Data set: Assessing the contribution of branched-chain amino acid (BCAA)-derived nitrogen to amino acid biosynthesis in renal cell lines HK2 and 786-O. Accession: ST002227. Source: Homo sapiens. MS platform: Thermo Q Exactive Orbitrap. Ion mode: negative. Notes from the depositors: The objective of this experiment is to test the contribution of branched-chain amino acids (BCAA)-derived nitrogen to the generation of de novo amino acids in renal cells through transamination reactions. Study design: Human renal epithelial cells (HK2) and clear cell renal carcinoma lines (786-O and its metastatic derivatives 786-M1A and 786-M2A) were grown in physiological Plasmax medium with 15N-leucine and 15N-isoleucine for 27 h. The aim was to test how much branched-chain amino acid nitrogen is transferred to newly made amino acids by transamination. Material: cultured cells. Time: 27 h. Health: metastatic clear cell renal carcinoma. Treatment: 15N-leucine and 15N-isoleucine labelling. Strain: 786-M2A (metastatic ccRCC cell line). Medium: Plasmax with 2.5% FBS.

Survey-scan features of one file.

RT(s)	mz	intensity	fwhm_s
788	194.927	6.0e5	8
788	196.885	2.9e5	14
788	216.919	1.2e5	16
788	603.965	9.8e4	23
789	111.009	6.2e5	10
789	254.903	3.6e5	9
789	118.942	2.2e5	14
789	97.959	1.8e5	11
789	252.914	1.8e5	10
789	350.891	8.2e4	10
789	334.839	7.7e4	33
789	309.101	6.0e4	27
789	330.892	5.9e4	11
791	85.029	6.1e5	14
791	174.937	5.4e5	11
791	367.018	4.2e5	13
791	611.144	2.7e5	11
791	263.475	2.2e5	33
791	272.914	1.7e5	9
791	348.902	1.3e5	13
791	176.926	1.1e5	8
791	368.014	1.1e5	10
791	176.943	5.6e4	9
792	264.942	6.3e5	6
792	266.900	3.2e5	10
792	528.954	2.6e5	42
792	125.900	2.6e5	20
792	352.968	1.1e5	9
792	270.925	1.0e5	14
792	545.967	8.8e4	15
792	142.051	6.8e4	122
792	314.895	6.6e4	13
793	264.951	2.2e5	10
793	324.918	2.1e5	10
793	212.834	9.5e4	43
793	261.072	9.4e4	11
793	334.957	9.0e4	6
793	134.894	8.3e4	10
793	276.869	8.0e4	24
793	121.066	5.4e4	21
794	305.068	1.3e5	13
794	427.018	1.2e5	27
794	219.166	9.8e4	49
794	254.991	7.3e4	9
796	527.955	5.8e5	42
796	244.952	2.9e5	11
796	275.871	2.5e5	32
796	507.989	2.3e5	33
796	322.929	1.5e5	11
796	125.097	1.1e5	288
796	263.974	8.1e4	18
796	625.946	7.8e4	28
796	248.054	7.7e4	11
796	543.934	7.2e4	13
797	123.902	7.6e5	14
797	247.057	2.5e5	11
797	80.917	1.7e5	27
797	276.072	1.2e5	9
797	127.897	1.2e5	88
797	214.832	9.8e4	62
797	226.941	8.5e4	15
797	158.925	5.5e4	9
798	121.029	7.3e5	19
798	96.973	1.3e5	6
798	219.186	8.3e4	23
798	229.046	6.4e4	11
799	352.849	4.2e5	33
799	529.954	1.4e5	38
799	275.053	7.5e4	11
799	508.989	5.6e4	24
801	274.056	2.8e5	11
801	527.973	8.8e4	19
801	390.868	5.8e4	16
802	430.826	8.8e4	25
803	116.928	7.4e5	20
803	107.934	3.3e5	34
803	312.891	2.1e5	16
803	330.901	1.8e5	16
803	402.010	1.1e5	29
803	340.930	7.0e4	9
804	105.936	6.7e5	46
804	123.902	6.4e5	19
804	273.001	7.5e4	9
804	348.912	5.8e4	8
806	121.029	6.7e5	6
806	358.869	1.0e5	52
806	351.860	6.1e4	14
807	290.967	8.0e4	13
807	189.040	6.3e4	14
808	85.029	3.3e5	11
808	275.017	6.6e4	19
810	115.040	2.4e5	57
810	191.045	1.5e5	10
810	191.027	1.5e5	10
810	262.056	9.5e4	11
810	191.004	6.8e4	13
811	129.092	5.9e5	14
811	96.977	2.2e5	19
811	190.991	1.6e5	8
811	290.945	6.3e4	13
